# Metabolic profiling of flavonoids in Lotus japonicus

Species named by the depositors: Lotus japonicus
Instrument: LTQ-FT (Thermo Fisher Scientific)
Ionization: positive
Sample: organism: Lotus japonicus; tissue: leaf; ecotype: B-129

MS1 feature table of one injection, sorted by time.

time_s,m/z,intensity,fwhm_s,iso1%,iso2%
1872,411.1988,3.5e4,9,25,-
1879,741.2230,1.7e5,9,36,9
1879,763.2051,3.4e4,8,28,10
1894,578.1842,3.3e4,21,-,-
1895,843.2546,3.1e5,11,39,11
1895,865.2366,1.7e5,12,42,12
1895,573.2289,6.0e4,21,-,-
1897,670.2914,4.2e4,9,33,8
1900,376.0380,3.5e4,78,-,-
1902,557.1976,7.1e4,10,28,3
1902,562.1529,3.9e4,8,24,-
1908,841.2391,1.5e5,10,39,8
1908,863.2209,1.1e5,11,39,11
1908,727.2077,1.1e5,11,35,7
1913,611.1604,4.4e4,9,28,5
1921,799.2285,2.9e5,8,39,10
1921,821.2104,1.2e5,9,39,10
1931,557.1974,5.3e4,9,27,-
1941,842.2339,1.5e5,9,39,10
1941,864.2157,4.6e4,8,42,11
1946,1035.2961,7.2e4,8,50,16
1946,635.2541,3.2e4,9,29,-
1964,798.9255,3.0e4,9,67,-
1971,857.2700,4.5e4,10,39,10
1975,593.1861,3.4e4,9,29,-
1976,610.2126,5.1e4,10,29,6
1988,445.1340,4.0e4,10,22,-
1989,617.1475,1.7e5,11,29,2
1989,297.5830,1.1e5,8,22,-
1989,297.5804,4.6e4,9,51,-
1990,595.1653,1.2e6,9,28,4
1990,1211.3043,1.3e5,8,61,23
1990,433.1128,4.1e4,9,22,-
1993,376.0379,4.6e4,54,-,-
2005,786.2809,4.0e4,8,31,8
2018,376.0379,3.7e4,17,-,-
2023,799.3893,5.0e4,17,-,-
2023,825.7976,4.0e4,20,-,-
2023,825.3963,3.7e4,14,-,-
2024,798.9880,5.4e4,20,12,-
